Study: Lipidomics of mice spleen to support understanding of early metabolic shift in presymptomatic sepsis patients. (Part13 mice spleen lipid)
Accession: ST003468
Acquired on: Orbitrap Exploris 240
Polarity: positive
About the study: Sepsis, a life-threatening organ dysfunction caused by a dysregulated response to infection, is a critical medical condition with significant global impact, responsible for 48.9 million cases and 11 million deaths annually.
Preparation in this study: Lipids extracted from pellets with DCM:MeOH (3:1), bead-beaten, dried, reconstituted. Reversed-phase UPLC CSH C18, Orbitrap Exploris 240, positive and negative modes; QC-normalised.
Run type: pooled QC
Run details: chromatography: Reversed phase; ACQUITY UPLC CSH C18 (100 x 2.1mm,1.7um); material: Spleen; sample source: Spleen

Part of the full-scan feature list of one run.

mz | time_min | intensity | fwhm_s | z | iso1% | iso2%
802.573 | 13.41 | 1.2e6 | 4 | 1 | 60 | -
1086.249 | 13.41 | 7.8e5 | 5 | 1 | 95 | -
662.572 | 13.41 | 4.6e5 | 8 | - | - | -
824.555 | 13.41 | 4.3e5 | 3 | - | - | -
996.941 | 13.41 | 4.3e5 | 3 | - | - | -
791.586 | 13.41 | 4.3e5 | 5 | - | - | -
1031.967 | 13.41 | 4.2e5 | 3 | - | - | -
1050.152 | 13.41 | 3.8e5 | 5 | - | - | -
1270.939 | 13.41 | 3.5e5 | 3 | - | - | -
1043.773 | 13.41 | 3.2e5 | 6 | - | - | -
875.646 | 13.41 | 3.2e5 | 7 | - | - | -
862.976 | 13.41 | 3.0e5 | 6 | - | - | -
831.610 | 13.41 | 2.8e5 | 3 | - | - | -
1256.427 | 13.41 | 2.8e5 | 4 | - | - | -
978.762 | 13.41 | 2.4e5 | 12 | - | - | -
826.570 | 13.41 | 2.2e5 | 3 | - | - | -
853.137 | 13.41 | 2.1e5 | 5 | - | - | -
750.707 | 13.41 | 1.9e5 | 8 | - | - | -
744.206 | 13.42 | 1.5e6 | 4 | 1 | 74 | 62
1194.221 | 13.42 | 8.8e5 | 20 | - | - | -
667.528 | 13.42 | 4.5e5 | 3 | - | - | -
1032.167 | 13.42 | 4.2e5 | 4 | - | - | -
840.649 | 13.42 | 3.6e5 | 5 | - | - | -
1020.759 | 13.42 | 3.3e5 | 4 | - | - | -
863.139 | 13.42 | 3.1e5 | 9 | - | - | -
1285.701 | 13.42 | 3.0e5 | 4 | - | - | -
1300.210 | 13.42 | 3.0e5 | 4 | - | - | -
925.271 | 13.43 | 1.4e6 | 3 | 1 | 85 | 43
924.270 | 13.43 | 1.4e6 | 4 | - | - | -
665.491 | 13.43 | 1.0e6 | 3 | 1 | 49 | -
853.635 | 13.43 | 4.0e5 | 5 | - | - | -
1043.574 | 13.43 | 3.9e5 | 5 | - | - | -
672.593 | 13.43 | 3.2e5 | 3 | - | - | -
717.686 | 13.43 | 2.8e5 | 3 | - | - | -
1055.182 | 13.43 | 2.7e5 | 5 | - | - | -
882.491 | 13.43 | 2.7e5 | 4 | - | - | -
1285.449 | 13.43 | 2.5e5 | 6 | - | - | -
1328.980 | 13.43 | 2.3e5 | 5 | - | - | -
1300.463 | 13.43 | 2.1e5 | 4 | - | - | -
649.517 | 13.44 | 1.9e6 | 3 | 1 | 49 | -
866.664 | 13.44 | 1.8e6 | 5 | 1 | 66 | 22
644.561 | 13.44 | 1.4e6 | 4 | 1 | 45 | -
627.536 | 13.44 | 6.5e5 | 3 | 1 | 43 | -
872.648 | 13.44 | 3.3e5 | 10 | 3 | 85 | -
882.324 | 13.44 | 2.8e5 | 5 | - | - | -
767.289 | 13.44 | 2.6e5 | 5 | - | - | -
1043.975 | 13.44 | 2.5e5 | 5 | - | - | -
833.788 | 13.44 | 2.0e5 | 5 | - | - | -
1314.471 | 13.44 | 2.0e5 | 3 | - | - | -
912.236 | 13.44 | 2.0e5 | 3 | - | - | -
891.831 | 13.44 | 1.9e5 | 4 | 2 | 72 | -
1134.787 | 13.45 | 3.8e5 | 3 | 1 | 76 | -
872.817 | 13.45 | 3.3e5 | 5 | - | - | -
1066.991 | 13.45 | 3.2e5 | 5 | - | - | -
1067.193 | 13.45 | 2.8e5 | 4 | - | - | -
1078.800 | 13.45 | 2.7e5 | 4 | - | - | -
1066.792 | 13.45 | 2.7e5 | 5 | - | - | -
1055.585 | 13.45 | 2.6e5 | 4 | - | - | -
228.105 | 13.45 | 2.5e5 | 10 | - | - | -
1078.601 | 13.45 | 2.5e5 | 7 | - | - | -
970.299 | 13.45 | 2.3e5 | 3 | - | - | -
1343.992 | 13.45 | 1.9e5 | 4 | - | - | -
1055.784 | 13.45 | 1.9e5 | 5 | - | - | -
1078.400 | 13.47 | 2.8e5 | 5 | - | - | -
901.673 | 13.47 | 2.7e5 | 5 | - | - | -
1067.393 | 13.47 | 2.1e5 | 3 | - | - | -
1090.610 | 13.47 | 1.9e5 | 5 | - | - | -
675.533 | 13.48 | 7.6e5 | 3 | 1 | 47 | -
848.272 | 13.48 | 5.8e5 | 7 | 1 | 75 | 59
691.506 | 13.48 | 4.9e5 | 4 | 1 | 49 | -
718.611 | 13.48 | 4.0e5 | 5 | 1 | 40 | -
1090.207 | 13.48 | 3.1e5 | 3 | - | - | -
1090.408 | 13.48 | 2.9e5 | 5 | - | - | -
1055.384 | 13.48 | 2.8e5 | 6 | - | - | -
775.439 | 13.48 | 2.7e5 | 4 | - | - | -
602.549 | 13.48 | 2.7e5 | 3 | - | - | -
653.552 | 13.48 | 2.6e5 | 3 | - | - | -
911.512 | 13.48 | 2.6e5 | 4 | - | - | -
783.873 | 13.48 | 2.4e5 | 4 | - | - | -
1102.015 | 13.48 | 2.3e5 | 5 | - | - | -
1101.616 | 13.48 | 2.3e5 | 5 | - | - | -
1101.416 | 13.48 | 2.0e5 | 3 | - | - | -
1372.513 | 13.48 | 1.9e5 | 5 | - | - | -
1358.502 | 13.48 | 1.9e5 | 5 | - | - | -
784.015 | 13.48 | 1.8e5 | 3 | - | - | -
282.905 | 13.48 | 1.7e5 | 9 | - | - | -
786.308 | 13.49 | 1.8e6 | 3 | 1 | 72 | 58
670.577 | 13.49 | 9.6e5 | 3 | 1 | 44 | -
288.922 | 13.49 | 4.3e5 | 22 | - | - | -
580.567 | 13.49 | 3.6e5 | 3 | 1 | 39 | -
930.692 | 13.49 | 2.8e5 | 5 | - | - | -
800.455 | 13.49 | 2.7e5 | 5 | - | - | -
792.022 | 13.49 | 2.5e5 | 5 | - | - | -
783.729 | 13.49 | 2.4e5 | 3 | - | - | -
901.840 | 13.49 | 2.3e5 | 5 | - | - | -
1090.009 | 13.49 | 2.2e5 | 5 | - | - | -
792.167 | 13.49 | 2.1e5 | 3 | - | - | -
1113.623 | 13.49 | 2.1e5 | 4 | - | - | -
1102.211 | 13.49 | 2.0e5 | 3 | - | - | -
800.602 | 13.49 | 1.9e5 | 7 | - | - | -
